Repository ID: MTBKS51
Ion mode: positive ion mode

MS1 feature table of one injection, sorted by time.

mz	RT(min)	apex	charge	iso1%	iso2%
375.101	2.11	6.5e1	-	-	-
919.244	2.11	5.2e1	-	-	-
1063.293	2.11	4.1e1	-	-	-
307.094	2.11	4.4e1	-	-	-
1225.352	2.11	4.1e1	-	-	-
919.260	2.12	5.0e1	-	-	-
186.955	2.14	4.7e1	-	-	-
113.964	2.15	1.3e2	-	-	-
130.967	2.16	7.6e1	-	-	-
342.134	2.17	1.1e2	-	-	-
412.001	2.22	4.7e1	-	-	-
316.079	2.22	4.7e1	-	-	-
1517.118	2.22	4.3e1	-	-	-
720.036	2.22	1.2e2	-	-	-
705.078	2.22	1.0e2	1	30	-
332.051	2.22	1.0e2	1	19	-
1093.075	2.22	8.3e1	-	-	-
1064.121	2.22	7.9e1	1	46	37
851.069	2.22	6.3e1	-	-	-
723.050	2.22	5.8e1	-	-	-
1495.152	2.22	5.5e1	1	44	-
693.088	2.22	4.4e1	-	-	-
1120.116	2.23	1.2e2	-	-	-
1413.199	2.23	1.2e2	1	49	-
1144.074	2.23	1.1e2	1	41	42
609.070	2.23	9.2e1	-	-	-
1493.146	2.23	8.9e1	-	-	-
145.050	2.23	8.6e1	-	-	-
1224.111	2.23	6.2e1	-	-	-
1787.243	2.23	5.3e1	-	-	-
1466.102	2.23	4.9e1	-	-	-
764.101	2.23	4.9e1	-	-	-
1510.174	2.23	4.7e1	-	-	-
1546.062	2.23	4.7e1	1	111	94
1437.157	2.23	4.3e1	-	-	-
800.998	2.23	3.7e1	-	-	-
931.022	2.24	9.0e1	-	-	-
132.379	2.24	8.1e1	-	-	-
1467.126	2.24	7.8e1	1	73	64
456.136	2.24	5.1e1	-	-	-
1137.141	2.24	4.2e1	-	-	-
590.011	2.25	1.1e2	1	26	-
306.097	2.25	7.3e1	-	-	-
721.039	2.26	1.2e2	1	44	-
478.040	2.26	3.8e1	-	-	-
398.008	2.26	3.5e1	-	-	-
318.055	2.28	1.3e2	-	-	-
426.964	2.28	6.6e1	-	-	-
286.138	2.31	6.7e1	-	-	-
613.177	2.31	4.3e1	1	31	-
386.121	2.35	9.7e1	-	-	-
130.970	2.35	7.2e1	-	-	-
174.093	2.35	5.3e1	-	-	-
224.076	2.36	8.3e1	-	-	-
141.959	2.37	1.0e2	-	-	-
435.177	2.37	5.5e1	-	-	-
180.065	2.39	1.1e2	-	-	-
147.049	2.39	3.7e1	-	-	-
508.134	2.41	6.6e1	-	-	-
365.080	2.42	9.4e1	-	-	-
181.052	2.42	9.1e1	-	-	-
367.056	2.42	7.3e1	-	-	-
577.055	2.42	6.8e1	-	-	-
576.052	2.42	5.1e1	-	-	-
135.046	2.42	4.6e1	-	-	-
117.037	2.43	1.0e2	1	6	-
397.016	2.43	9.9e1	-	-	-
396.008	2.43	9.5e1	-	-	-
381.051	2.43	7.7e1	-	-	-
197.045	2.43	6.5e1	-	-	-
390.077	2.44	7.8e1	-	-	-
467.163	2.44	5.3e1	1	33	-
125.024	2.44	1.2e2	-	-	-
357.991	2.44	9.5e1	-	-	-
308.128	2.45	8.8e1	-	-	-
138.054	2.45	7.0e1	-	-	-
111.043	2.45	5.2e1	-	-	-
247.127	2.46	1.3e2	-	-	-
143.035	2.47	7.6e1	-	-	-
508.133	2.50	5.7e1	-	-	-
130.010	2.50	4.7e1	-	-	-
311.069	2.51	1.3e2	-	-	-
599.142	2.51	5.6e1	-	-	-
341.996	2.52	8.0e1	-	-	-
109.027	2.52	7.4e1	-	-	-
343.004	2.52	5.2e1	-	-	-
334.140	2.52	4.2e1	-	-	-
327.043	2.53	9.5e1	-	-	-
149.058	2.55	4.9e1	-	-	-
121.084	2.56	1.4e2	-	-	-
485.199	2.56	1.1e2	-	-	-
131.049	2.56	5.9e1	-	-	-
550.256	2.58	9.2e1	-	-	-
394.121	2.59	7.8e1	-	-	-
163.982	2.59	3.6e1	-	-	-
130.008	2.60	4.7e1	-	-	-
365.184	2.62	4.3e1	-	-	-
158.080	2.63	1.1e2	1	13	-
358.088	2.63	5.9e1	-	-	-
146.058	2.66	6.2e1	-	-	-
